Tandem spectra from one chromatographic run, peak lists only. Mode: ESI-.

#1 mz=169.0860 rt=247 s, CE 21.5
125.0597 11, 125.0960 100
169.0858 48

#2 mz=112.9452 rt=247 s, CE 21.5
68.9942 100

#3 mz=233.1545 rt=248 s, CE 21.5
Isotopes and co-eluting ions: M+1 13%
72.9461 1, 128.8994 1
130.8707 1, 144.9516 1
179.8815 1, 188.9419 1
233.1543 100

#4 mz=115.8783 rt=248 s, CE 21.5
69.1538 29, 99.9243 100
115.8793 6

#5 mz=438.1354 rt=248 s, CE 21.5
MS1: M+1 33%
50.9340 8, 99.9242 59
100.9321 16, 112.9840 18
115.9194 40, 144.9226 45
393.1377 100

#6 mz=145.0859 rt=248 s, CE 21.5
83.0486 2, 99.9243 9
100.9322 85, 101.0593 2
101.9323 9, 115.9194 100
116.9194 12, 116.9272 5

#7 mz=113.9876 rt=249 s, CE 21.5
59.8946 3, 68.9942 100
69.9976 84, 97.9298 73
113.9875 14

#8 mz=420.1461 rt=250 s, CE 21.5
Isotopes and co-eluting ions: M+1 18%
50.9515 26, 71.0748 56
71.0795 54, 71.0827 42
78.0936 23, 97.9297 79
113.9254 70, 142.9281 49
161.1501 22, 199.8500 60
200.8548 46, 201.8504 100
202.8575 77, 249.2700 26
375.1474 90, 384.2445 31
384.2988 24

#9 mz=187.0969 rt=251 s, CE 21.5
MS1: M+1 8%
97.9298 4, 113.9252 6
115.9197 4, 116.9271 3
125.0959 56, 126.9424 3
142.8978 5, 143.8979 5
158.8920 6, 159.8930 12
169.0868 4, 187.0970 100

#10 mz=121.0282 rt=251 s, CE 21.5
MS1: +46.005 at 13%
56.9380 3, 100.9247 4
121.0282 100

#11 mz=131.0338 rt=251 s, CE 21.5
79.9712 2, 85.0642 4
87.0437 12, 98.9377 5
99.9243 31, 113.9249 100
131.0339 6

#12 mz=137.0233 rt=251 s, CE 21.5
69.9872 94, 69.9913 21
72.0985 11, 93.0330 100
137.0231 88

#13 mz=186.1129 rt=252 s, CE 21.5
59.0125 5, 70.0837 19
70.0881 21, 99.9245 6
104.0109 5, 109.1258 5
125.0960 59, 127.1678 4
142.0946 6, 158.8919 9
186.1125 100

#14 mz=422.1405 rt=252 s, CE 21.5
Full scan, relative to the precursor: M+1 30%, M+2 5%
56.0843 1, 59.9894 1
68.9275 1, 99.9244 83
100.9323 22, 115.9194 50
116.9268 7, 144.9223 52
333.1543 2, 359.1320 4
373.1114 2, 377.1427 100
377.1931 2, 391.1228 5

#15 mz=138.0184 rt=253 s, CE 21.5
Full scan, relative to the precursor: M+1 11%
60.9804 3, 108.0204 10
138.0184 100

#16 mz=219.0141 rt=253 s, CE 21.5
129.0180 100

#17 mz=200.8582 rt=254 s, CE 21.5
99.9243 8, 200.8585 100

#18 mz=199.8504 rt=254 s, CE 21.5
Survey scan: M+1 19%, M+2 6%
70.3458 2, 99.9242 6
155.8921 1, 199.8503 100

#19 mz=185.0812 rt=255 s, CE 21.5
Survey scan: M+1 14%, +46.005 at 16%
99.9243 26, 106.8865 9
116.9271 14, 125.0957 18
140.8986 28, 141.0908 100
156.8941 48, 185.0817 65

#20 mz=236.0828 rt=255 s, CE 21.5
66.0639 17, 71.0740 30
71.0791 44, 71.0823 25
87.9237 26, 91.9298 18
103.9190 85, 122.1260 13
145.9296 26, 176.0243 64
178.0398 100, 190.9275 16
200.8507 20

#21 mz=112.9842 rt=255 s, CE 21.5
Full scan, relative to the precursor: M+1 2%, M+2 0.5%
68.9943 100, 112.9842 9

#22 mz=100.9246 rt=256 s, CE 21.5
99.9243 28, 100.8994 1
100.9246 24, 100.9321 100

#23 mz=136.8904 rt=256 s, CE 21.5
67.0320 1, 93.0333 9
99.9245 1, 136.8905 100

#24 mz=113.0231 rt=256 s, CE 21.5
68.9942 100

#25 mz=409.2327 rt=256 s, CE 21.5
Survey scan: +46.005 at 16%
50.9725 2, 56.0257 2
78.9574 2, 101.9924 2
152.9948 20, 163.0325 100
187.8326 2, 407.1462 2

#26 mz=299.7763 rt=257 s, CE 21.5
59.0122 4, 71.0755 11
71.0802 8, 71.0834 5
75.0071 6, 93.9860 3
97.0861 3, 154.8018 3
199.8504 15, 299.7763 100

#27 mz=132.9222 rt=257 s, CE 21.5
71.0700 1, 71.0742 1
100.9322 9, 115.9194 100
116.9196 4, 132.9222 18

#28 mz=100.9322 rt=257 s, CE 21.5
99.9243 27, 100.8974 1
100.9247 23, 100.9322 100
100.9644 1

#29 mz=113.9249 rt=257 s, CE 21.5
68.9943 16, 69.9976 15
97.9299 11, 113.9249 100

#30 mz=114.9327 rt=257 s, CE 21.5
68.9943 8, 97.9298 11
99.9243 90, 106.1343 1
114.9327 100

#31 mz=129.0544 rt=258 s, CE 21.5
64.9508 16, 70.9322 79
84.9375 29, 84.9836 40
85.0281 35, 89.9525 17
97.9839 13, 99.9243 100
129.0547 41

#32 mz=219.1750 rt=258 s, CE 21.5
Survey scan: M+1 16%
70.0743 1, 70.0785 2
129.0179 1, 219.1750 100

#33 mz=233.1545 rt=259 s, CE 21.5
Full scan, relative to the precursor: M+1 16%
50.9974 1, 83.0490 1
129.0172 1, 188.9415 2
226.8625 1, 233.1543 100

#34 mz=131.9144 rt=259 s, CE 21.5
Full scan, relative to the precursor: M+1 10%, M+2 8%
99.9243 8, 100.9322 6
115.9194 100

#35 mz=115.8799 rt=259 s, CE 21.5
70.4459 15, 99.9243 100
115.8780 6

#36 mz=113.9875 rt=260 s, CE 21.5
68.9943 100, 69.9976 84
97.9299 85, 113.9875 21

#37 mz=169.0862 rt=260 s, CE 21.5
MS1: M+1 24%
101.8810 5, 125.0599 6
125.0959 100, 136.1728 5
148.0558 6, 169.0863 32

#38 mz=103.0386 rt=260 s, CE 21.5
57.0331 59, 82.9000 10
82.9495 9, 99.1010 10
99.9244 27, 100.9246 100
103.0387 31

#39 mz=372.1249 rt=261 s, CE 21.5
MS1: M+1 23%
99.9244 61, 100.9324 17
115.9191 40, 116.9272 7
144.9217 36, 200.8583 19
212.9106 12, 327.1268 100
342.6586 10

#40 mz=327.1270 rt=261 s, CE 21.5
54.0463 2, 75.0072 3
116.9272 11, 151.1115 2
243.0593 2, 315.1207 2
327.1271 100

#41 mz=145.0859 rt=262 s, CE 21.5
83.0489 2, 99.9243 8
100.9322 84, 101.0595 2
101.9324 11, 115.9193 100
116.9194 15, 116.9274 5
132.9222 2

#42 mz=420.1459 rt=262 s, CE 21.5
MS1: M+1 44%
58.9918 18, 70.9667 100
74.9980 20, 85.8823 19
97.9300 96, 98.9378 22
113.9248 50, 142.9277 69
199.8513 39, 200.8527 30
201.8486 96, 202.8582 58
241.8123 22, 297.2745 20
363.6692 22, 375.1465 99

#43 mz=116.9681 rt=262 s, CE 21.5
71.0743 6, 99.9243 100
100.9245 17

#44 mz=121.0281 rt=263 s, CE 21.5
53.0157 3, 65.0596 2
100.9247 3, 121.0282 100

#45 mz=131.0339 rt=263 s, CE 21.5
85.0643 7, 87.0437 25
98.9373 5, 99.9244 36
113.0230 4, 113.9249 100
131.0335 11

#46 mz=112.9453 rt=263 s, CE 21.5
68.9943 100, 69.9872 1

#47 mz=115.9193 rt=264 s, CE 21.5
99.9244 11, 115.9194 100

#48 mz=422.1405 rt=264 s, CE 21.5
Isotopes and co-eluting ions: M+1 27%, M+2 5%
99.9244 77, 100.9322 22
111.8918 2, 115.9194 48
116.9275 5, 144.9223 53
211.9491 2, 259.8159 2
308.0720 3, 359.1338 3
373.1124 2, 377.1427 100
391.1234 4

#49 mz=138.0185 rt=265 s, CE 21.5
58.9270 3, 108.0202 12
111.0073 5, 118.9238 4
138.0184 100

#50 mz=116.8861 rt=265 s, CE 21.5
73.0278 5, 99.9243 100
100.9244 15, 116.8845 6

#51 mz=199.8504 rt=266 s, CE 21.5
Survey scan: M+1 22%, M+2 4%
70.3440 2, 99.9242 4
199.8503 100

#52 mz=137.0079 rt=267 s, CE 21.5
93.0330 100, 99.9240 15
118.9227 17

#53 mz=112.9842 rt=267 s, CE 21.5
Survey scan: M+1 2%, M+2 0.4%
68.9943 100, 112.9843 10

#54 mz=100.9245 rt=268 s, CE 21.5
83.9295 2, 100.9246 100

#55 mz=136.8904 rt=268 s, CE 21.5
69.0138 1, 93.0330 12
97.1270 1, 136.8905 100

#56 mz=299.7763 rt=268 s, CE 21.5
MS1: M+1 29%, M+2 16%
59.9548 2, 75.0073 3
199.8506 9, 299.7766 100

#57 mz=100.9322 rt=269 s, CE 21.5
83.9292 1, 100.9321 100

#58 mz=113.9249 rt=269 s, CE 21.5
68.9942 11, 69.9976 10
73.8961 1, 76.9918 1
97.9299 11, 104.1285 1
113.9249 100

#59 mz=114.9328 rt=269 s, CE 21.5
68.9942 4, 71.0489 1
97.9300 10, 99.9244 86
114.9327 100

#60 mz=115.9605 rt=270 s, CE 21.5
70.5392 11, 99.9244 100

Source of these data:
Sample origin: Solanum lycopersicum
MS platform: Thermo Q Exactive Plus Orbitrap
Study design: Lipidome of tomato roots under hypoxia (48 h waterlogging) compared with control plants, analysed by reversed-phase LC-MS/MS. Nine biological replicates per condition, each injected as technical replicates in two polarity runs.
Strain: Moneymaker
Method: C30 reversed phase, negative mode
Material: roots
Treatment: hypoxia (48 h waterlogging)
Extract: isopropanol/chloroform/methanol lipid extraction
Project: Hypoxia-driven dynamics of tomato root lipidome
